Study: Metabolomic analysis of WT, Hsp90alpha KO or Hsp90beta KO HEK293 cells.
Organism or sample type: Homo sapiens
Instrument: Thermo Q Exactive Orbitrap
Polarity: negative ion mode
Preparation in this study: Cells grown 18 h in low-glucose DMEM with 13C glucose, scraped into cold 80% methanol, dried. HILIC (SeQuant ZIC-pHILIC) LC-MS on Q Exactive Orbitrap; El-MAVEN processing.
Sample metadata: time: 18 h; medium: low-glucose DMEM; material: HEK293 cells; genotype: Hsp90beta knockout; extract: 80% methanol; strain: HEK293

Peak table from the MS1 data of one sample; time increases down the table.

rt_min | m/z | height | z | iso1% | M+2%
13.37 | 605.196 | 4.2e4 | - | - | -
13.37 | 149.061 | 3.3e4 | - | - | -
13.39 | 149.024 | 5.4e4 | - | - | -
13.39 | 335.077 | 4.5e4 | - | - | -
13.39 | 91.031 | 4.0e4 | - | - | -
13.39 | 88.012 | 3.7e4 | - | - | -
13.39 | 128.040 | 3.5e4 | - | - | -
13.41 | 167.035 | 3.9e4 | - | - | -
13.41 | 112.529 | 3.6e4 | - | - | -
13.43 | 128.030 | 4.0e4 | - | - | -
13.43 | 128.018 | 3.7e4 | - | - | -
13.46 | 500.972 | 5.1e5 | 1 | 17 | 28
13.46 | 407.008 | 4.6e5 | - | - | -
13.46 | 742.078 | 2.5e5 | 1 | 32 | 15
13.46 | 275.089 | 1.3e5 | - | - | -
13.46 | 598.952 | 5.5e4 | - | - | -
13.46 | 630.970 | 5.5e4 | - | - | -
13.46 | 747.094 | 4.1e4 | - | - | -
13.46 | 117.075 | 4.0e4 | - | - | -
13.46 | 135.031 | 3.6e4 | - | - | -
13.48 | 503.982 | 1.2e5 | 1 | 42 | -
13.48 | 99.045 | 5.9e4 | - | - | -
13.48 | 138.056 | 4.3e4 | - | - | -
13.50 | 625.953 | 2.3e5 | - | - | -
13.50 | 840.063 | 7.6e4 | - | - | -
13.50 | 162.031 | 6.1e4 | - | - | -
13.50 | 91.031 | 4.4e4 | - | - | -
13.50 | 321.055 | 4.3e4 | - | - | -
13.50 | 620.936 | 3.7e4 | - | - | -
13.50 | 189.031 | 3.6e4 | - | - | -
13.52 | 356.999 | 1.7e5 | - | - | -
13.52 | 436.043 | 5.3e4 | - | - | -
13.52 | 280.036 | 5.2e4 | - | - | -
13.52 | 119.039 | 4.3e4 | - | - | -
13.52 | 294.928 | 4.0e4 | - | - | -
13.54 | 273.013 | 4.7e5 | 1 | 11 | 9
13.54 | 196.951 | 6.8e4 | - | - | -
13.56 | 390.901 | 1.2e5 | - | - | -
13.56 | 370.990 | 1.1e5 | - | - | -
13.56 | 197.895 | 9.9e4 | - | - | -
13.56 | 152.986 | 9.1e4 | - | - | -
13.56 | 254.913 | 7.6e4 | - | - | -
13.56 | 193.953 | 6.7e4 | - | - | -
13.56 | 96.960 | 4.0e4 | - | - | -
13.56 | 194.900 | 3.8e4 | - | - | -
13.58 | 260.026 | 3.8e4 | - | - | -
13.58 | 272.020 | 3.7e4 | - | - | -
13.60 | 334.880 | 4.9e4 | - | - | -
13.60 | 194.943 | 4.7e4 | - | - | -
13.62 | 96.966 | 5.1e4 | - | - | -
13.62 | 261.073 | 4.3e4 | - | - | -
13.64 | 74.025 | 2.6e5 | - | - | -
13.64 | 372.987 | 9.7e4 | - | - | -
13.64 | 308.978 | 7.9e4 | - | - | -
13.64 | 369.977 | 4.5e4 | - | - | -
13.64 | 340.062 | 3.8e4 | - | - | -
13.67 | 275.010 | 2.7e5 | - | - | -
13.67 | 91.031 | 3.9e4 | - | - | -
13.69 | 407.028 | 3.0e5 | - | - | -
13.69 | 272.000 | 1.2e5 | - | - | -
13.69 | 829.095 | 9.7e4 | - | - | -
13.69 | 306.568 | 9.5e4 | - | - | -
13.69 | 387.972 | 7.6e4 | - | - | -
13.69 | 905.095 | 5.5e4 | - | - | -
13.69 | 169.025 | 4.1e4 | - | - | -
13.71 | 289.995 | 3.2e5 | - | - | -
13.71 | 405.021 | 7.5e4 | - | - | -
13.71 | 406.024 | 3.5e4 | - | - | -
13.73 | 731.114 | 1.6e5 | 1 | 29 | -
13.73 | 202.072 | 1.4e5 | - | - | -
13.73 | 807.113 | 1.4e5 | 1 | 35 | -
13.73 | 130.061 | 1.1e5 | - | - | -
13.73 | 499.988 | 7.7e4 | - | - | -
13.73 | 306.574 | 6.0e4 | - | - | -
13.73 | 304.061 | 3.9e4 | - | - | -
13.75 | 306.067 | 3.7e5 | - | - | -
13.75 | 633.132 | 2.1e5 | 1 | 28 | 13
13.75 | 158.082 | 2.0e5 | - | - | -
13.75 | 190.036 | 1.3e5 | - | - | -
13.75 | 228.051 | 1.1e5 | - | - | -
13.75 | 344.039 | 8.1e4 | - | - | -
13.75 | 927.077 | 4.2e4 | - | - | -
13.75 | 787.773 | 3.9e4 | - | - | -
13.75 | 147.049 | 3.5e4 | - | - | -
13.77 | 98.967 | 7.7e4 | - | - | -
13.77 | 171.077 | 5.8e4 | - | - | -
13.77 | 278.099 | 5.1e4 | - | - | -
13.77 | 317.099 | 3.4e4 | - | - | -
13.79 | 155.002 | 3.7e5 | - | - | -
13.81 | 435.065 | 1.3e5 | - | - | -
13.81 | 456.689 | 4.9e4 | - | - | -
13.81 | 343.978 | 4.6e4 | - | - | -
13.81 | 188.056 | 3.8e4 | - | - | -
13.81 | 178.015 | 3.5e4 | - | - | -
13.83 | 156.982 | 2.8e5 | - | - | -
13.83 | 154.975 | 1.7e5 | - | - | -
13.83 | 404.053 | 1.0e5 | - | - | -
13.83 | 345.985 | 7.7e4 | - | - | -
13.83 | 432.055 | 6.1e4 | - | - | -
13.83 | 167.010 | 3.9e4 | - | - | -
13.85 | 342.975 | 4.8e4 | - | - | -
13.85 | 96.973 | 4.6e4 | - | - | -
13.85 | 252.952 | 3.8e4 | - | - | -
13.88 | 282.963 | 4.5e5 | 1 | 10 | 11
13.88 | 373.989 | 4.4e5 | 1 | 10 | 11
13.88 | 376.999 | 3.5e5 | - | - | -
13.88 | 287.921 | 1.1e5 | - | - | -
13.88 | 383.950 | 1.0e5 | - | - | -
13.88 | 190.000 | 6.5e4 | - | - | -
13.88 | 380.940 | 5.4e4 | - | - | -
13.88 | 325.072 | 5.2e4 | - | - | -
13.88 | 209.978 | 4.9e4 | - | - | -
13.88 | 304.944 | 3.8e4 | - | - | -
13.88 | 91.030 | 3.6e4 | - | - | -
13.90 | 370.979 | 1.6e5 | - | - | -
13.90 | 405.931 | 7.2e4 | - | - | -
13.90 | 199.098 | 4.7e4 | - | - | -
13.90 | 306.024 | 4.6e4 | - | - | -
13.90 | 402.921 | 4.5e4 | - | - | -
13.90 | 119.054 | 3.5e4 | - | - | -
13.92 | 412.882 | 2.5e5 | - | - | -
13.92 | 328.081 | 1.1e5 | - | - | -
13.92 | 307.955 | 7.1e4 | - | - | -
13.92 | 149.009 | 7.0e4 | - | - | -
13.92 | 284.911 | 6.3e4 | - | - | -
13.92 | 532.842 | 6.0e4 | - | - | -
13.92 | 423.065 | 3.7e4 | - | - | -
13.92 | 206.968 | 3.5e4 | - | - | -
13.94 | 155.002 | 3.3e5 | - | - | -
13.94 | 185.155 | 8.9e4 | - | - | -
13.94 | 788.267 | 4.0e4 | - | - | -
13.96 | 461.072 | 6.0e4 | - | - | -
13.98 | 236.023 | 2.1e5 | - | - | -
13.98 | 510.860 | 5.5e4 | - | - | -
14.00 | 489.076 | 5.0e5 | 1 | 22 | 15
14.00 | 273.483 | 6.4e4 | - | - | -
14.00 | 459.066 | 4.4e4 | - | - | -
14.00 | 599.114 | 4.1e4 | - | - | -
14.00 | 119.031 | 4.0e4 | - | - | -
14.00 | 470.999 | 3.9e4 | - | - | -
14.00 | 414.858 | 3.8e4 | - | - | -
14.03 | 195.008 | 1.8e5 | - | - | -
14.03 | 465.982 | 1.5e5 | - | - | -
14.03 | 588.078 | 1.3e5 | 1 | 28 | -
14.03 | 594.098 | 9.7e4 | - | - | -
14.03 | 593.094 | 6.4e4 | - | - | -
14.03 | 467.989 | 3.5e4 | - | - | -
14.05 | 521.020 | 2.3e5 | 1 | 14 | -
14.05 | 219.563 | 1.3e5 | - | - | -
14.05 | 373.066 | 7.5e4 | - | - | -
14.05 | 499.037 | 6.6e4 | - | - | -
14.05 | 155.035 | 4.3e4 | - | - | -
14.05 | 318.094 | 3.7e4 | - | - | -
14.05 | 222.028 | 3.5e4 | - | - | -
14.07 | 275.089 | 4.6e5 | 1 | 18 | 10
14.07 | 423.042 | 2.9e5 | 1 | 13 | -
14.07 | 607.177 | 1.4e5 | 1 | 32 | -
14.07 | 619.002 | 1.1e5 | - | - | -
14.07 | 500.987 | 8.1e4 | - | - | -
14.07 | 209.030 | 6.5e4 | - | - | -
14.07 | 543.002 | 5.4e4 | - | - | -
14.07 | 86.738 | 4.7e4 | - | - | -
14.07 | 119.030 | 4.5e4 | - | - | -
14.07 | 168.067 | 3.8e4 | - | - | -
14.07 | 75.773 | 3.6e4 | - | - | -
14.09 | 325.065 | 2.7e5 | 1 | 14 | -
14.09 | 400.067 | 1.5e5 | - | - | -
14.09 | 403.009 | 1.3e5 | - | - | -
14.09 | 727.142 | 3.6e4 | - | - | -
14.09 | 629.162 | 3.5e4 | - | - | -
14.11 | 640.984 | 5.0e4 | - | - | -
14.11 | 165.041 | 4.8e4 | - | - | -
14.11 | 119.039 | 3.4e4 | - | - | -
14.11 | 412.870 | 3.3e4 | - | - | -
14.13 | 131.083 | 3.9e5 | - | - | -
14.13 | 198.918 | 1.4e5 | - | - | -
14.13 | 434.864 | 8.3e4 | - | - | -
14.15 | 96.973 | 3.7e4 | - | - | -
14.17 | 336.887 | 1.3e5 | - | - | -
14.17 | 353.005 | 8.0e4 | - | - | -
14.17 | 473.072 | 6.2e4 | - | - | -
14.17 | 457.027 | 3.6e4 | - | - | -
14.20 | 314.905 | 4.3e5 | - | - | -
14.20 | 359.050 | 2.2e5 | 1 | 15 | -
14.20 | 170.977 | 8.0e4 | - | - | -
14.20 | 479.009 | 6.2e4 | - | - | -
14.20 | 156.925 | 5.2e4 | - | - | -
14.20 | 576.988 | 4.6e4 | - | - | -
14.20 | 243.062 | 4.3e4 | - | - | -
14.20 | 308.058 | 3.7e4 | - | - | -
14.22 | 381.032 | 1.4e5 | - | - | -
14.22 | 154.928 | 1.4e5 | - | - | -
14.22 | 283.055 | 1.0e5 | - | - | -
14.22 | 318.512 | 8.2e4 | - | - | -
14.22 | 638.036 | 5.5e4 | - | - | -
14.22 | 220.887 | 3.6e4 | - | - | -
14.24 | 178.973 | 5.2e5 | - | - | -
14.24 | 298.932 | 8.5e4 | - | - | -
14.24 | 387.045 | 5.4e4 | - | - | -
14.24 | 128.072 | 4.1e4 | - | - | -
14.24 | 223.020 | 3.3e4 | - | - | -
14.26 | 289.068 | 1.5e5 | - | - | -
14.26 | 328.081 | 9.8e4 | - | - | -
14.26 | 198.959 | 4.5e4 | - | - | -
14.28 | 354.061 | 3.3e5 | 1 | 13 | -
14.28 | 88.988 | 2.1e5 | - | - | -
14.28 | 474.076 | 1.0e5 | - | - | -
14.28 | 186.965 | 4.3e4 | - | - | -
14.28 | 464.993 | 3.6e4 | - | - | -
14.28 | 207.042 | 3.3e4 | - | - | -
14.30 | 229.047 | 3.2e5 | 1 | 14 | -
14.30 | 345.034 | 2.4e5 | - | - | -
14.30 | 359.040 | 7.8e4 | - | - | -
14.30 | 367.016 | 7.5e4 | - | - | -
14.30 | 269.039 | 5.6e4 | - | - | -
14.32 | 216.919 | 1.6e5 | - | - | -
14.32 | 314.896 | 9.8e4 | - | - | -
14.32 | 267.962 | 9.5e4 | - | - | -
14.32 | 471.066 | 5.8e4 | - | - | -
14.32 | 264.952 | 5.5e4 | - | - | -
14.32 | 292.915 | 5.1e4 | - | - | -
14.32 | 358.988 | 3.9e4 | - | - | -
14.32 | 355.978 | 3.7e4 | - | - | -
14.35 | 285.963 | 3.4e5 | - | - | -
14.35 | 345.024 | 1.9e5 | - | - | -
14.35 | 130.061 | 1.0e5 | - | - | -
14.35 | 387.035 | 6.5e4 | - | - | -
14.35 | 604.929 | 3.9e4 | - | - | -
14.37 | 266.900 | 5.8e4 | - | - | -
14.37 | 211.134 | 4.5e4 | - | - | -
14.37 | 605.933 | 3.4e4 | - | - | -
14.39 | 282.953 | 2.1e5 | - | - | -
14.39 | 216.909 | 1.4e5 | - | - | -
14.39 | 337.968 | 1.3e5 | - | - | -
14.39 | 445.027 | 9.6e4 | - | - | -
14.39 | 269.910 | 9.4e4 | - | - | -
14.39 | 269.957 | 6.6e4 | - | - | -
14.41 | 447.034 | 3.7e5 | - | - | -
14.41 | 340.978 | 1.2e5 | - | - | -
14.41 | 178.963 | 3.9e4 | - | - | -
14.41 | 200.174 | 3.6e4 | - | - | -
14.41 | 153.056 | 3.6e4 | - | - | -
14.43 | 176.926 | 5.5e5 | - | - | -
14.43 | 442.017 | 4.5e5 | 1 | 17 | 25
14.43 | 535.084 | 1.9e5 | 2 | 55 | -
14.43 | 269.949 | 1.7e5 | - | - | -
14.43 | 196.885 | 1.4e5 | - | - | -
14.43 | 194.919 | 9.5e4 | - | - | -
14.43 | 72.893 | 7.6e4 | - | - | -
14.43 | 705.913 | 3.7e4 | - | - | -
14.45 | 98.956 | 2.4e5 | - | - | -
14.45 | 580.936 | 2.4e5 | 1 | 15 | -
14.45 | 176.917 | 9.5e4 | - | - | -
14.45 | 976.987 | 5.2e4 | - | - | -
14.45 | 571.970 | 5.1e4 | - | - | -
14.45 | 119.039 | 4.3e4 | - | - | -
14.45 | 618.889 | 3.4e4 | - | - | -
14.47 | 283.477 | 2.3e5 | 2 | 47 | -
14.47 | 195.927 | 2.2e5 | - | - | -
14.47 | 567.964 | 1.1e5 | - | - | -
14.47 | 292.469 | 1.1e5 | - | - | -
14.47 | 446.031 | 7.2e4 | - | - | -
14.47 | 482.989 | 6.8e4 | - | - | -
14.47 | 488.007 | 6.0e4 | - | - | -
14.47 | 290.964 | 5.3e4 | - | - | -
14.47 | 389.105 | 4.8e4 | - | - | -
14.47 | 969.964 | 4.4e4 | 1 | 95 | -
14.47 | 311.988 | 4.3e4 | - | - | -
14.49 | 407.008 | 2.9e5 | - | - | -
14.49 | 252.966 | 2.3e5 | - | - | -
14.49 | 253.467 | 2.3e5 | 2 | 51 | -
14.49 | 509.960 | 2.0e5 | - | - | -
14.49 | 496.454 | 2.0e5 | 2 | 40 | -
14.49 | 303.459 | 1.3e5 | - | - | -
14.49 | 971.971 | 1.3e5 | 1 | 28 | 36
14.49 | 285.479 | 1.2e5 | - | - | -
14.49 | 252.960 | 9.9e4 | - | - | -
14.49 | 615.112 | 9.6e4 | - | - | -
14.49 | 255.468 | 9.1e4 | - | - | -
14.49 | 370.969 | 9.1e4 | - | - | -
14.49 | 966.954 | 8.5e4 | - | - | -
14.49 | 273.002 | 7.7e4 | - | - | -
14.49 | 494.949 | 6.6e4 | 2 | 89 | -
14.49 | 73.186 | 5.7e4 | - | - | -
14.49 | 272.459 | 5.6e4 | - | - | -
14.49 | 371.538 | 5.5e4 | - | - | -
14.49 | 968.960 | 4.2e4 | - | - | -
14.49 | 612.101 | 3.8e4 | - | - | -
14.49 | 157.014 | 3.6e4 | - | - | -
14.49 | 128.040 | 3.6e4 | - | - | -
14.49 | 126.936 | 3.5e4 | - | - | -
14.51 | 564.954 | 4.2e5 | 1 | 33 | 29
14.51 | 569.971 | 3.6e5 | 1 | 21 | -
14.51 | 282.976 | 2.0e5 | - | - | -
14.51 | 241.980 | 1.5e5 | - | - | -
14.51 | 242.482 | 1.2e5 | - | - | -
14.51 | 158.925 | 1.0e5 | - | - | -
14.51 | 242.984 | 7.3e4 | - | - | -
14.51 | 568.967 | 7.2e4 | - | - | -
14.51 | 507.954 | 6.4e4 | - | - | -
14.51 | 448.037 | 6.4e4 | - | - | -
14.51 | 310.985 | 5.2e4 | - | - | -
14.51 | 553.431 | 4.5e4 | - | - | -
14.51 | 501.935 | 4.5e4 | - | - | -
14.51 | 700.894 | 4.4e4 | - | - | -
14.51 | 740.955 | 4.4e4 | - | - | -
14.51 | 192.959 | 4.2e4 | - | - | -
14.51 | 738.447 | 3.7e4 | - | - | -
14.51 | 293.486 | 3.3e4 | - | - | -
14.53 | 243.485 | 4.6e5 | - | - | -
14.53 | 289.961 | 1.6e5 | - | - | -
14.53 | 993.948 | 5.8e4 | - | - | -
14.53 | 143.046 | 5.5e4 | - | - | -
14.53 | 243.987 | 5.2e4 | - | - | -
14.53 | 121.368 | 4.9e4 | - | - | -
14.53 | 202.987 | 4.5e4 | - | - | -
14.53 | 120.743 | 4.4e4 | - | - | -
14.53 | 169.051 | 4.3e4 | - | - | -
14.53 | 545.442 | 3.9e4 | - | - | -
14.53 | 604.072 | 3.8e4 | - | - | -
14.53 | 613.105 | 3.5e4 | - | - | -
14.55 | 504.944 | 2.7e5 | 1 | 22 | -
14.55 | 585.955 | 2.1e5 | - | - | -
14.55 | 138.971 | 1.7e5 | - | - | -
14.55 | 610.095 | 1.1e5 | - | - | -
14.55 | 129.031 | 8.8e4 | - | - | -
14.55 | 300.951 | 7.7e4 | - | - | -
14.55 | 174.992 | 7.7e4 | - | - | -
14.55 | 174.937 | 6.6e4 | - | - | -
14.55 | 582.945 | 6.3e4 | - | - | -
14.55 | 498.962 | 6.3e4 | - | - | -
14.55 | 487.941 | 5.0e4 | - | - | -
14.57 | 493.946 | 1.3e5 | - | - | -
14.57 | 341.033 | 1.1e5 | - | - | -
14.57 | 607.938 | 1.1e5 | - | - | -
14.57 | 490.987 | 8.3e4 | - | - | -
14.57 | 504.443 | 6.2e4 | - | - | -
14.57 | 97.041 | 6.1e4 | - | - | -
14.57 | 508.956 | 4.2e4 | - | - | -
14.59 | 130.061 | 1.1e5 | - | - | -
14.59 | 506.950 | 8.5e4 | - | - | -
14.59 | 358.979 | 8.2e4 | - | - | -
14.59 | 254.904 | 4.6e4 | - | - | -
14.59 | 178.051 | 3.9e4 | - | - | -
14.59 | 344.029 | 3.3e4 | - | - | -
14.61 | 200.986 | 8.7e4 | - | - | -
14.61 | 352.958 | 8.6e4 | - | - | -
14.61 | 152.047 | 7.0e4 | - | - | -
14.61 | 372.985 | 3.6e4 | - | - | -
14.64 | 208.036 | 4.2e4 | - | - | -
14.64 | 220.887 | 3.8e4 | - | - | -
14.66 | 602.922 | 1.5e5 | - | - | -
14.66 | 254.991 | 9.3e4 | - | - | -
14.66 | 261.011 | 8.4e4 | - | - | -
14.66 | 292.474 | 7.3e4 | - | - | -
14.66 | 139.017 | 4.7e4 | - | - | -
14.66 | 211.134 | 4.2e4 | - | - | -
14.66 | 495.962 | 3.8e4 | - | - | -
14.66 | 144.111 | 3.6e4 | - | - | -
14.68 | 289.469 | 5.7e4 | - | - | -
14.68 | 71.995 | 5.4e4 | - | - | -
14.68 | 72.282 | 4.1e4 | - | - | -
14.68 | 303.960 | 4.1e4 | - | - | -
14.68 | 213.150 | 4.0e4 | - | - | -
14.68 | 493.454 | 4.0e4 | - | - | -
14.70 | 313.995 | 9.8e4 | - | - | -
14.70 | 242.993 | 6.8e4 | - | - | -
14.70 | 138.031 | 6.1e4 | - | - | -
14.70 | 568.987 | 5.2e4 | - | - | -
14.70 | 253.978 | 4.9e4 | - | - | -
14.70 | 231.006 | 4.8e4 | - | - | -
14.72 | 288.987 | 3.3e5 | 1 | 13 | 23
14.72 | 283.989 | 2.9e5 | 2 | 24 | -
14.72 | 485.990 | 1.8e5 | - | - | -
14.72 | 563.970 | 1.3e5 | 1 | 28 | -
14.72 | 405.019 | 9.7e4 | - | - | -
14.72 | 601.939 | 8.9e4 | - | - | -
14.72 | 308.978 | 6.4e4 | - | - | -
14.72 | 508.975 | 5.3e4 | - | - | -
14.72 | 353.004 | 4.8e4 | - | - | -
14.72 | 181.025 | 4.5e4 | - | - | -
14.72 | 362.012 | 4.3e4 | - | - | -
14.74 | 407.027 | 3.4e5 | - | - | -
14.74 | 484.987 | 3.1e5 | - | - | -
14.74 | 579.957 | 2.0e5 | - | - | -
14.74 | 240.485 | 1.8e5 | - | - | -
14.74 | 503.960 | 1.5e5 | - | - | -
14.74 | 294.982 | 5.2e4 | - | - | -
14.74 | 380.544 | 5.1e4 | - | - | -
14.74 | 125.044 | 5.1e4 | - | - | -
14.74 | 606.955 | 3.6e4 | - | - | -
14.76 | 147.030 | 3.0e5 | - | - | -
14.76 | 251.470 | 1.2e5 | - | - | -
14.76 | 295.984 | 9.1e4 | - | - | -
14.76 | 292.975 | 5.9e4 | - | - | -
14.76 | 584.974 | 5.8e4 | - | - | -
14.76 | 300.458 | 4.9e4 | - | - | -
14.76 | 699.920 | 4.0e4 | - | - | -
14.78 | 282.985 | 9.2e4 | 2 | 48 | -
14.78 | 139.999 | 4.1e4 | - | - | -
